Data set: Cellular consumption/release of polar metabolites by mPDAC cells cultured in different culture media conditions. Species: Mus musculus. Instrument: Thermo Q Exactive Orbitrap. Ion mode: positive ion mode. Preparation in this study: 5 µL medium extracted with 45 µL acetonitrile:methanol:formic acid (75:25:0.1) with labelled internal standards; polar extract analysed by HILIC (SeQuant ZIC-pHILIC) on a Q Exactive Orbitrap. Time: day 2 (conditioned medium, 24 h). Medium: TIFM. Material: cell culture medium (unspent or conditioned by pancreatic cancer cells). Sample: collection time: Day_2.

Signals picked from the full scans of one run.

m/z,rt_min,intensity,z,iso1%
104.071,0.18,4.1e6,-,-
81.045,0.33,1.1e6,-,-
81.045,0.59,1.2e6,-,-
104.071,1.34,5.3e6,-,-
81.045,1.34,1.2e6,-,-
83.061,1.56,1.4e6,-,-
104.071,1.58,5.1e6,-,-
934.642,1.80,2.5e6,1,78
492.325,1.80,1.4e6,-,-
645.650,1.80,1.3e6,-,-
480.317,1.80,1.1e6,1,29
587.545,1.80,1.0e6,-,-
654.333,1.82,4.1e7,1,36
809.684,1.82,3.6e6,1,58
673.672,1.82,3.4e6,-,-
675.687,1.82,2.7e6,-,-
815.730,1.82,2.7e6,-,-
778.641,1.82,2.4e6,-,-
72.703,1.82,2.1e6,-,-
647.666,1.82,1.9e6,-,-
807.669,1.82,1.5e6,-,-
808.680,1.82,1.3e6,-,-
672.669,1.82,1.0e6,-,-
638.338,1.84,1.1e7,1,42
671.657,1.84,3.1e6,-,-
663.454,1.84,3.0e6,1,38
799.744,1.84,1.4e6,-,-
950.636,1.84,1.2e6,1,49
798.696,1.86,2.7e7,1,25
742.638,1.86,1.9e7,1,47
680.481,1.86,1.8e7,1,50
779.645,1.86,1.0e7,1,16
785.692,1.86,7.1e6,1,8
532.441,1.86,6.7e6,1,39
781.661,1.86,6.2e6,1,25
783.677,1.86,4.4e6,1,54
391.285,1.86,3.6e6,1,27
800.652,1.86,3.2e6,-,-
669.642,1.86,1.9e6,-,-
895.705,1.86,1.9e6,-,-
854.584,1.86,1.7e6,1,50
438.380,1.86,1.6e6,-,-
753.638,1.86,1.4e6,-,-
88.743,1.86,1.2e6,-,-
419.316,1.86,1.2e6,-,-
482.406,1.86,1.1e6,-,-
836.616,1.86,1.0e6,1,75
621.311,1.86,1.0e6,-,-
824.703,1.88,6.4e7,1,25
826.718,1.88,5.2e7,1,18
828.734,1.88,2.7e7,1,11
796.680,1.88,1.4e7,1,56
634.453,1.88,7.7e6,1,43
811.699,1.88,6.9e6,1,29
813.715,1.88,6.5e6,1,16
755.654,1.88,5.7e6,1,12
741.641,1.88,4.5e6,-,-
760.585,1.88,3.1e6,-,-
586.542,1.88,3.1e6,-,-
91.633,1.88,3.0e6,-,-
637.306,1.88,2.4e6,-,-
91.857,1.88,2.4e6,-,-
820.680,1.88,2.4e6,-,-
548.303,1.88,2.3e6,1,41
660.579,1.88,2.3e6,1,50
677.703,1.88,1.5e6,-,-
91.409,1.88,1.3e6,-,-
92.081,1.88,1.3e6,-,-
244.191,1.88,1.2e6,-,-
772.688,1.88,1.2e6,-,-
760.647,1.88,1.0e6,1,51
782.570,1.88,1.0e6,-,-
88.967,1.88,1.0e6,-,-
822.687,1.90,3.5e7,1,62
800.711,1.90,2.0e7,1,7
821.684,1.90,1.2e7,-,-
716.612,1.90,8.4e6,-,-
502.375,1.90,7.5e6,1,29
678.479,1.90,6.5e6,1,49
722.506,1.90,5.4e6,1,45
795.677,1.90,4.3e6,-,-
766.531,1.90,4.1e6,1,47
810.601,1.90,2.5e6,1,45
794.666,1.90,2.3e6,-,-
768.658,1.90,1.3e6,1,57
777.632,1.90,1.2e6,-,-
812.614,1.90,1.2e6,1,42
637.994,1.90,1.0e6,-,-
590.428,1.92,9.0e6,1,34
546.402,1.92,7.2e6,1,40
458.349,1.92,5.4e6,1,30
770.672,1.92,2.9e6,1,19
810.558,1.92,2.5e6,1,46
757.669,1.92,2.0e6,-,-
754.651,1.92,1.6e6,-,-
733.620,1.92,1.4e6,-,-
788.617,1.92,1.4e6,-,-
355.285,1.92,1.3e6,-,-
91.631,1.92,1.1e6,-,-
700.590,1.92,1.0e6,1,33
79.400,1.94,2.9e6,-,-
350.327,1.94,2.6e6,1,25
414.322,1.94,2.6e6,1,31
450.380,1.94,1.6e6,1,42
761.588,1.94,1.4e6,-,-
79.511,1.94,1.3e6,-,-
159.499,1.94,1.0e6,-,-
714.606,1.96,7.1e7,1,45
393.287,1.96,4.3e7,1,24
713.609,1.96,1.7e7,-,-
394.354,1.96,2.7e6,-,-
703.575,1.96,1.8e6,-,-
787.707,1.96,1.6e6,-,-
614.573,1.96,1.6e6,-,-
793.757,1.96,1.5e6,-,-
359.316,1.96,1.1e6,-,-
390.322,1.98,9.6e6,1,22
376.343,1.98,4.0e6,1,22
373.296,1.98,2.3e6,-,-
768.539,1.98,1.6e6,1,46
381.298,1.98,1.5e6,1,26
348.312,2.00,6.5e6,-,-
376.260,2.00,6.3e6,1,19
717.615,2.00,1.6e6,-,-
374.308,2.00,1.4e6,-,-
279.160,2.00,1.4e6,-,-
395.278,2.00,1.1e6,-,-
76.284,2.00,1.1e6,-,-
76.285,2.02,3.7e6,-,-
719.561,2.02,2.9e6,1,47
422.349,2.02,2.6e6,1,26
770.502,2.02,2.4e6,1,46
76.397,2.02,1.6e6,-,-
747.593,2.02,1.2e6,-,-
313.274,2.02,1.2e6,1,22
380.338,2.02,1.1e6,-,-
686.575,2.04,8.8e7,1,42
432.239,2.04,3.4e7,1,26
415.212,2.04,2.3e7,1,23
732.617,2.04,3.0e6,-,-
336.312,2.04,1.9e6,-,-
404.221,2.04,1.9e6,1,23
292.285,2.04,1.4e6,-,-
404.208,2.05,5.7e6,1,24
658.544,2.05,3.8e6,1,46
704.584,2.05,3.6e6,1,45
362.291,2.05,1.4e6,1,23
679.569,2.05,1.1e6,-,-
685.578,2.07,2.1e7,-,-
331.285,2.07,2.4e6,-,-
651.539,2.07,2.0e6,1,34
387.181,2.07,1.7e6,1,23
375.311,2.07,1.0e6,-,-
691.530,2.09,2.8e6,1,47
522.357,2.09,1.6e6,-,-
349.315,2.09,1.4e6,-,-
657.547,2.09,1.1e6,-,-
524.373,2.11,2.4e6,1,33
288.254,2.13,2.5e6,-,-
306.301,2.15,1.0e6,-,-
496.341,2.17,3.8e6,1,28
452.286,2.23,2.2e6,-,-
281.139,2.27,1.0e6,1,17
432.281,2.33,1.5e6,1,21
388.255,2.35,2.5e6,1,18
244.191,2.39,1.3e6,-,-
344.229,2.41,5.4e6,1,15
410.327,2.41,2.5e6,1,26
156.139,2.41,1.4e6,1,10
300.202,2.47,1.3e7,1,12
283.176,2.47,2.6e6,1,16
453.345,2.47,1.6e6,1,22
192.160,2.49,4.7e7,1,9
256.176,2.49,1.9e7,1,10
239.149,2.49,1.4e7,1,11
299.150,2.49,2.7e6,1,19
316.176,2.49,1.6e6,1,21
174.149,2.49,1.6e6,1,9
357.287,2.49,1.1e6,1,17
340.260,2.51,7.3e6,1,19
321.132,2.51,1.4e6,1,15
239.140,2.52,5.0e6,1,14
195.123,2.54,1.2e7,1,8
212.150,2.54,6.4e6,1,8
353.267,2.54,1.7e6,-,-
212.096,2.58,1.3e7,1,7
171.113,2.58,5.5e6,-,-
202.181,2.58,1.9e6,1,10
104.071,2.60,7.3e6,-,-
227.176,2.62,9.0e6,1,12
190.108,2.62,2.6e6,-,-
336.361,2.62,1.4e6,-,-
181.027,2.73,2.6e6,1,5
198.053,2.75,4.3e6,1,5
222.053,2.75,3.5e6,1,7
151.097,2.81,2.6e6,1,7
168.124,2.83,2.7e6,1,6
309.135,2.89,7.0e6,-,-
129.076,3.17,7.6e6,-,-
129.076,3.29,9.9e6,-,-
123.056,3.33,2.3e7,-,-
168.124,3.47,1.6e6,-,-
202.181,3.49,7.3e6,1,13
239.140,3.51,5.4e6,1,14
124.087,3.51,4.6e6,1,5
208.064,3.51,2.1e6,-,-
308.131,3.51,1.8e6,-,-
256.166,3.51,1.3e6,1,16
188.121,3.51,1.1e6,1,16
123.056,3.53,6.4e8,1,7
129.076,3.53,2.3e8,-,-
309.135,3.53,2.5e7,-,-
163.118,3.53,1.3e7,1,1
164.082,3.53,5.5e6,1,7
131.091,3.53,5.3e6,-,-
124.053,3.53,4.2e6,1,7
149.102,3.53,2.3e6,-,-
83.061,3.53,1.8e6,-,-
170.102,3.53,1.7e6,-,-
130.073,3.53,1.4e6,-,-
190.128,3.53,1.4e6,-,-
113.071,3.53,1.3e6,-,-
311.130,3.53,1.1e6,-,-
171.150,3.55,4.5e7,1,10
128.072,3.55,7.7e6,-,-
208.118,3.57,2.0e6,1,12
81.045,3.57,1.3e6,-,-
176.038,3.57,1.0e6,-,-
167.093,3.57,1.0e6,-,-
196.071,3.61,2.4e6,-,-
144.983,3.65,9.7e6,1,4
250.094,3.67,1.4e6,-,-
175.109,3.69,1.3e6,-,-
166.072,3.79,1.1e6,-,-
104.071,3.85,5.6e6,-,-
176.038,3.89,1.2e6,1,5
170.082,4.07,2.5e6,1,8
150.113,4.09,8.0e6,1,6
139.051,4.15,3.5e6,1,6
104.071,4.34,7.6e6,1,3
234.078,4.34,1.8e6,1,8
209.103,4.36,1.0e6,-,-
226.129,4.38,1.1e6,-,-
83.061,4.40,1.4e6,-,-
282.120,4.50,1.6e6,-,-
283.123,4.52,2.2e7,1,0
146.064,4.52,1.2e6,-,-
325.129,4.82,2.2e6,-,-
115.087,4.82,2.1e6,1,5
120.104,4.82,1.6e6,-,-
141.079,4.86,1.9e7,-,-
210.134,4.98,8.0e6,1,8
181.109,5.00,1.0e6,-,-
233.202,5.04,1.2e6,-,-
81.045,5.08,1.3e6,1,7
114.070,5.10,3.2e6,1,9
88.076,5.10,2.7e6,-,-
115.064,5.12,4.1e6,1,5
114.067,5.14,3.9e8,1,0
117.085,5.14,8.6e7,1,4
227.126,5.14,6.8e7,1,8
230.145,5.14,2.3e7,1,7
115.070,5.14,1.8e7,1,1
233.163,5.14,1.9e6,1,6
228.123,5.14,1.3e6,-,-
333.178,5.14,1.1e6,1,17
136.049,5.16,1.5e6,-,-
149.102,5.16,1.5e6,-,-
86.071,5.16,1.1e6,-,-
220.119,5.18,2.1e7,1,9
114.063,5.20,2.5e6,-,-
114.063,5.20,1.9e6,-,-
229.149,5.22,3.5e6,-,-
83.061,5.24,1.9e6,-,-
213.099,5.42,1.4e6,1,10
166.087,5.44,1.8e8,1,10
175.117,5.44,2.2e6,-,-
120.081,5.46,1.6e7,1,7
207.113,5.46,3.1e6,1,12
212.096,5.48,2.1e7,-,-
194.085,5.48,1.2e6,1,13
166.080,5.50,1.3e6,-,-
338.342,5.52,2.2e6,1,22
166.081,5.52,1.4e6,-,-
165.076,5.56,1.4e6,-,-
182.103,5.58,3.7e6,1,7
104.071,5.64,7.1e6,-,-
144.066,5.72,1.7e6,-,-
302.126,5.74,4.0e6,1,16
150.086,5.74,2.1e6,-,-
345.088,5.78,5.0e6,1,25
137.040,5.80,2.9e6,-,-
137.051,5.84,3.9e6,-,-
159.028,5.86,2.7e7,1,5
137.041,5.86,4.7e6,-,-
175.002,5.88,2.1e6,-,-
137.053,5.88,2.0e6,-,-
278.102,5.88,1.7e6,-,-
273.085,5.90,1.9e7,1,11
154.073,5.90,8.3e6,1,6
200.055,5.90,4.2e6,1,10
228.098,5.90,2.9e6,1,13
364.137,5.90,2.6e6,1,16
112.051,5.90,1.1e6,-,-
137.046,5.92,6.6e8,1,6
142.063,5.92,2.6e7,-,-
240.110,5.92,9.9e6,1,11
295.067,5.92,9.2e6,1,12
178.073,5.92,4.2e6,1,7
138.043,5.94,8.2e6,1,6
130.159,5.94,4.3e6,1,12
250.105,5.94,2.6e6,1,8
137.029,5.96,1.1e6,1,15
137.042,5.98,3.3e6,-,-
86.097,6.02,4.6e6,-,-
132.097,6.02,1.1e6,-,-
268.141,6.06,5.2e7,1,12
132.109,6.08,1.9e6,-,-
273.158,6.08,1.9e6,1,32
201.160,6.10,1.1e6,1,11
132.097,6.12,2.8e6,-,-
132.102,6.15,3.8e8,1,7
173.129,6.15,6.1e6,1,9
138.122,6.15,2.5e6,-,-
209.093,6.15,2.1e6,1,12
219.126,6.15,2.1e6,-,-
133.100,6.15,1.2e6,-,-
134.118,6.15,1.2e6,-,-
370.234,6.17,1.6e6,1,23
212.096,6.19,2.4e7,1,7
86.097,6.19,1.2e7,1,5
132.107,6.19,2.8e6,-,-
132.098,6.19,2.0e6,-,-
194.085,6.19,1.5e6,1,11
276.197,6.23,1.2e6,1,25
172.134,6.25,1.4e6,-,-
85.029,6.31,1.1e6,-,-
104.071,6.39,8.4e6,-,-
204.111,6.39,1.7e6,-,-
204.151,6.39,1.0e6,-,-
204.124,6.43,5.9e8,1,10
116.064,6.43,1.1e6,-,-
85.029,6.45,1.9e6,-,-
162.077,6.45,1.9e6,-,-
199.181,6.45,1.1e6,-,-
205.122,6.47,1.5e6,-,-
167.093,6.49,9.3e6,-,-
185.165,6.51,8.2e6,-,-
86.097,6.51,7.0e6,1,8
218.114,6.55,3.0e6,-,-
132.106,6.55,1.4e6,-,-
86.097,6.57,7.5e6,1,8
168.097,6.57,3.5e6,-,-
138.122,6.57,2.9e6,-,-
118.073,6.61,3.1e6,-,-
118.083,6.63,9.4e6,-,-
86.097,6.63,7.6e6,-,-
118.096,6.63,2.2e6,-,-
118.102,6.63,1.9e6,-,-
132.097,6.65,1.5e6,-,-
404.172,6.65,1.3e6,-,-
118.087,6.67,1.7e9,1,0
119.090,6.67,9.5e7,1,2
235.166,6.67,1.5e7,1,11
400.183,6.67,2.2e6,1,21
176.140,6.67,1.6e6,-,-
273.077,6.69,1.1e7,1,10
159.507,6.69,1.2e6,-,-
138.049,6.69,1.2e6,-,-
269.089,6.71,1.8e7,1,12
118.106,6.71,2.4e6,-,-
118.078,6.71,1.8e6,-,-
118.053,6.71,1.5e6,-,-
118.090,6.73,1.1e7,1,5
291.071,6.73,3.9e6,1,13
118.121,6.73,1.4e6,-,-
141.034,6.75,7.8e6,1,7
295.059,6.75,2.3e6,1,20
118.076,6.75,2.3e6,-,-
150.059,6.86,1.6e8,1,5
133.032,6.88,1.9e7,1,4
104.071,6.88,1.1e7,-,-
104.053,6.88,1.4e6,-,-
155.076,6.92,2.3e6,-,-
150.053,6.92,1.0e6,-,-
205.098,6.96,3.0e7,1,11
186.088,6.96,2.2e7,1,7
188.071,6.96,1.7e7,1,11
164.092,7.02,1.6e6,-,-
112.051,7.06,1.2e6,-,-
112.051,7.16,3.7e6,1,5
130.050,7.20,5.5e6,1,5
244.093,7.22,3.7e7,1,10
166.108,7.22,1.1e7,1,6
112.051,7.22,3.8e6,1,5
135.067,7.22,2.6e6,-,-
487.180,7.24,1.7e6,1,22
104.071,7.28,1.1e7,-,-
165.097,7.32,1.1e7,-,-
147.086,7.32,3.9e6,-,-
